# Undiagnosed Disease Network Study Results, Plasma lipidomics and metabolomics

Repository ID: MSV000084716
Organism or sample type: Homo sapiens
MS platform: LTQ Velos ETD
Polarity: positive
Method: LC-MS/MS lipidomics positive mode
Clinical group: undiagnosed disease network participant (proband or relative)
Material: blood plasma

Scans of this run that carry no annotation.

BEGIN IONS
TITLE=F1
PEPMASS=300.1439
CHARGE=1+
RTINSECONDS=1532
96.9571 4
128.1559 20
129.9026 4
168.0466 3
169.1118 3
170.1924 3
197.9300 5
210.9967 7
230.1299 4
238.8552 9
240.1865 12
243.2011 7
254.2953 24
259.1437 4
266.2509 4
273.0016 6
282.0732 50
283.1858 100
295.0950 16
END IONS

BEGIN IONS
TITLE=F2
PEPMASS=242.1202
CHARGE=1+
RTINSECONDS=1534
182.0087 100
183.1005 14
184.0438 7
200.0731 10
200.9524 3
205.2573 3
214.0876 5
224.1969 20
END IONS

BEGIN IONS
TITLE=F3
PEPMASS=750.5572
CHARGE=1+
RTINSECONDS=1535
390.3632 14
432.4315 60
451.4857 35
453.3662 100
465.2338 16
477.3993 69
479.4082 51
491.4703 45
493.4724 11
505.4539 37
507.5063 17
533.5917 20
535.4510 12
547.5791 26
549.4525 21
561.4619 27
575.5607 80
603.5988 11
626.6451 16
632.7172 11
634.6630 98
663.5479 15
690.4792 13
714.6617 23
715.5504 67
731.8523 23
732.5925 74
733.5977 51
END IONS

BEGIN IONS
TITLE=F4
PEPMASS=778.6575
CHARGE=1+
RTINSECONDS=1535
95.0853 8
106.0639 10
123.0432 11
123.0684 8
209.0109 20
221.0480 69
223.8704 9
225.0053 18
227.0219 21
237.0426 100
239.0588 68
243.0154 13
253.0376 59
255.0527 31
271.0472 36
357.1180 9
367.2516 8
372.7779 9
460.3216 13
507.9278 8
562.9694 9
573.4904 9
601.1499 9
612.5926 10
635.6552 10
654.6168 53
687.6451 10
760.5729 17
END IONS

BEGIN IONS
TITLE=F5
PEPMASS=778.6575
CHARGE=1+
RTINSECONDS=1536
731.4657 6
743.5219 100
760.7281 11
761.5834 13
END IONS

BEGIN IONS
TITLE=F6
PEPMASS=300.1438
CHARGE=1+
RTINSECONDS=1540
96.0900 3
138.1159 15
180.1691 7
193.1958 7
209.2155 15
223.9675 7
230.2773 10
239.9218 36
254.0897 5
257.9086 5
264.1455 8
270.2183 7
282.2251 96
283.2750 100
284.3124 14
END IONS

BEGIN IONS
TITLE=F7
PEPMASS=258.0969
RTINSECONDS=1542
86.1199 6
96.9978 7
97.9827 4
153.0979 5
158.9745 7
167.9270 6
179.9734 7
184.0010 7
184.9437 8
189.9847 10
194.0184 11
196.0705 5
197.0337 6
197.9169 5
198.9864 28
201.1805 9
212.0171 20
213.1000 11
215.1595 4
216.0640 14
216.9598 11
222.1638 12
223.2261 8
229.1541 14
230.2244 5
240.0256 54
241.1238 100
243.2764 4
END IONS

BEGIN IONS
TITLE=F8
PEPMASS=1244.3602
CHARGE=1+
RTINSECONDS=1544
762.3414 17
912.8350 7
946.9307 8
965.2930 17
999.9526 11
1007.9492 16
1108.8441 10
1114.5460 5
1157.1757 9
1189.7964 11
1191.7092 8
1201.0110 8
1209.0955 14
1226.8219 100
1227.9095 74
END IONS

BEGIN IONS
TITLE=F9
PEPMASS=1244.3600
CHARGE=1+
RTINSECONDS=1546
726.3837 4
819.7719 5
856.7502 4
859.6072 7
896.0098 4
910.5287 7
923.6407 3
932.6725 4
977.2911 7
1000.5788 4
1051.4452 3
1091.7269 5
1098.6132 6
1113.7684 4
1153.6415 5
1169.9299 11
1183.7816 6
1191.8983 6
1206.9277 10
1208.6990 12
1225.9136 100
1226.8961 57
1228.4518 3
END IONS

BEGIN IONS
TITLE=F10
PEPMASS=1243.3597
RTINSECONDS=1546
894.5072 4
1054.3214 6
1094.7030 4
1107.7146 3
1110.8527 5
1124.8689 4
1154.9023 4
1155.8467 3
1183.1338 3
1183.7709 5
1205.6813 6
1208.0813 7
1224.8979 100
1225.8076 56
END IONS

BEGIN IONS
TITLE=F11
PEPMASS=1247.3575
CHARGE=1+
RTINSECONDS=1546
825.9952 40
880.5450 14
941.8835 11
964.7613 54
966.0457 16
1022.3746 12
1029.8846 28
1078.8674 10
1103.8755 20
1114.7205 10
1119.9781 10
1148.4723 21
1153.9252 12
1156.7983 35
1160.0624 18
1162.4253 27
1186.9780 19
1194.8231 16
1200.8806 12
1204.1422 20
1209.5016 32
1211.0029 42
1212.8822 21
1213.7928 19
1228.4417 59
1229.1311 43
1230.0022 100
1231.1099 43
END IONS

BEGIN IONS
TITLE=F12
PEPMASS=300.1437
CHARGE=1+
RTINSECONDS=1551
98.0381 3
106.0526 18
126.0814 3
127.9788 8
135.0970 15
161.1609 7
166.1153 9
168.0092 5
169.0778 4
171.1866 16
183.1153 7
184.9697 4
210.2456 4
222.1997 4
223.2307 10
224.1957 3
239.9692 31
271.0132 3
282.2105 100
283.1405 74
END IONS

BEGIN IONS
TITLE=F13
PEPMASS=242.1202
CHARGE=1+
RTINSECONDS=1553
181.9377 100
182.9550 11
196.1935 4
200.0392 8
223.1700 4
224.1414 16
225.1609 7
END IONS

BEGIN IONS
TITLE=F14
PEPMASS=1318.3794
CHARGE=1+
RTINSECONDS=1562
464.2905 8
513.2332 9
573.4520 17
653.6291 15
859.6163 7
884.9915 11
1070.8893 16
1089.7876 10
1113.3522 17
1185.0602 7
1200.3046 9
1205.1481 15
1209.9844 8
1219.2102 9
1232.2781 18
1243.6417 32
1256.9528 14
1258.4667 20
1259.3673 59
1261.0381 11
1262.1262 37
1268.9755 8
1269.7220 14
1282.2142 13
1283.6378 9
1300.4460 13
1301.3960 100
1302.1642 8
END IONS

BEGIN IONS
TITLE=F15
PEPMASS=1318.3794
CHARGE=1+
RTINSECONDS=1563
251.2489 3
839.2644 27
848.7867 3
984.9595 20
1005.6627 9
1046.0369 8
1109.9534 5
1139.5707 10
1140.7958 17
1145.1302 29
1146.0447 10
1159.8398 22
1202.8180 7
1215.1490 13
1227.5034 25
1266.8007 6
1282.1909 16
1300.3481 100
1301.2888 11
END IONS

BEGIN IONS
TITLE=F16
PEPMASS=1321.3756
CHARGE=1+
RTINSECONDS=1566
950.7674 22
981.0483 37
986.9431 20
1009.9157 19
1101.7745 26
1126.1072 13
1127.0964 15
1151.2733 16
1159.3455 14
1163.1796 28
1176.0327 21
1188.2744 10
1191.0035 51
1193.7120 12
1205.2665 51
1219.0165 28
1234.1876 11
1240.8628 12
1246.8798 13
1261.2489 57
1261.9814 50
1273.6990 14
1276.2776 34
1291.9530 14
1297.6058 11
1302.6952 100
1303.8020 91
1305.9684 31
END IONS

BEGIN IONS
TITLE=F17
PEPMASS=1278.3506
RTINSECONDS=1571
267.1494 11
281.0588 22
282.2069 13
325.0796 8
326.9485 14
341.0233 33
341.9829 9
343.0070 16
354.9654 100
356.0091 34
357.0262 12
429.0194 54
430.0087 23
431.0820 31
503.1676 22
504.1678 23
505.0958 20
647.2044 9
1048.0746 8
1114.7706 8
1217.9391 16
1218.7609 16
1236.0100 8
1241.9535 20
1242.9806 12
1259.8950 62
1260.7932 33
1261.4010 9
END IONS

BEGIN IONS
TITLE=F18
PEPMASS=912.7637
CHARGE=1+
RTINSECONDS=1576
599.4671 3
601.4625 100
603.4642 7
613.3986 5
877.5557 6
895.0039 8
895.6857 43
END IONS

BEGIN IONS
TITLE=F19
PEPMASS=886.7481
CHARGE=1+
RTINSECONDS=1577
575.4462 100
577.4731 31
613.3978 6
851.6731 7
868.0195 4
868.9562 13
869.6761 50
END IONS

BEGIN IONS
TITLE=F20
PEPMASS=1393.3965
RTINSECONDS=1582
357.0870 26
401.3811 12
839.9888 11
961.9421 9
970.7793 23
1057.1902 15
1110.1458 29
1151.1316 16
1202.1312 10
1263.2104 48
1277.3390 32
1286.7527 31
1326.0881 48
1328.8995 20
1329.7318 97
1332.1519 39
1335.2240 18
1338.9089 56
1339.9714 29
1342.1338 49
1356.9171 43
1358.4257 18
1371.2250 17
1372.8937 27
1375.1111 100
1376.0759 7
END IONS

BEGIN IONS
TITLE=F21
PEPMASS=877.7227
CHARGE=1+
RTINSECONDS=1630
575.5238 13
595.5920 13
597.4966 100
598.4522 4
599.4944 7
621.4787 66
622.4965 3
623.4825 15
859.7466 4
877.7133 60
END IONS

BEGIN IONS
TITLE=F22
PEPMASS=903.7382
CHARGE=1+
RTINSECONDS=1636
597.4968 15
599.5222 7
601.5330 12
603.5385 5
621.5225 79
622.7725 6
623.5159 100
624.4881 5
625.5139 17
646.5780 5
647.5303 19
885.7365 9
END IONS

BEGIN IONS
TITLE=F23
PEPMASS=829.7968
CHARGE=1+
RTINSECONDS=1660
95.0852 7
109.1010 5
123.1169 3
225.2211 11
272.2964 6
523.4716 45
570.5472 100
END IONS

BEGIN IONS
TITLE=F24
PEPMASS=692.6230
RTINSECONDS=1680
234.1098 7
301.0557 3
369.3856 44
370.2438 100
371.3666 72
495.2141 4
503.1711 4
557.3112 5
593.5610 3
633.2416 4
674.4937 18
675.5436 47
END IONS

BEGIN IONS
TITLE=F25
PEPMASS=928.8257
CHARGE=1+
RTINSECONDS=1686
575.4991 4
577.5226 6
601.5049 40
603.5240 37
605.5523 6
606.5426 8
607.5424 5
627.5523 12
628.6797 4
629.5583 100
631.5681 37
655.5394 11
893.7946 10
911.1750 11
911.8289 79
END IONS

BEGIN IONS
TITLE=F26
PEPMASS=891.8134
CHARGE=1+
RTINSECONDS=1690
591.4839 56
592.4657 100
603.4586 30
604.4609 55
618.4893 3
874.6460 14
END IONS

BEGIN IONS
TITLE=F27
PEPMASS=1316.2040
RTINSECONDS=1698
868.7830 6
988.0477 6
1145.0480 5
1183.6639 23
1218.4880 6
1226.0238 21
1227.2024 12
1236.2354 3
1267.0568 11
1275.3002 8
1287.3336 10
1298.1125 76
1298.9020 100
1306.9478 12
END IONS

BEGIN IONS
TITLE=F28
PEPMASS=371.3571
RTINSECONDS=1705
135.0073 41
136.0406 41
147.0496 35
148.0185 29
149.0117 31
161.0313 37
162.0361 50
175.0599 29
176.0444 31
190.1185 40
203.0628 31
204.0774 46
216.1079 41
220.1412 30
230.1169 31
234.1746 54
235.1572 39
243.1106 40
244.1395 100
245.1699 48
248.1382 31
258.1657 59
259.1549 52
260.1521 67
261.1739 38
274.1914 46
288.2026 54
289.2553 45
END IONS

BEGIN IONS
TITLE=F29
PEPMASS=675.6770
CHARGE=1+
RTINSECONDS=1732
305.1514 84
306.1444 100
307.1408 40
369.2115 5
370.2524 4
371.3426 3
657.4911 9
END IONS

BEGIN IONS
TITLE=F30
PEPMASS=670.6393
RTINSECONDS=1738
248.1229 6
303.2607 100
357.0716 4
365.2576 3
370.4182 70
371.4363 30
384.9731 4
467.2517 4
482.4496 3
497.1617 3
541.3250 4
555.4559 8
597.6335 7
612.5941 5
624.4943 5
635.5031 3
637.4751 4
652.5299 18
653.4903 22
END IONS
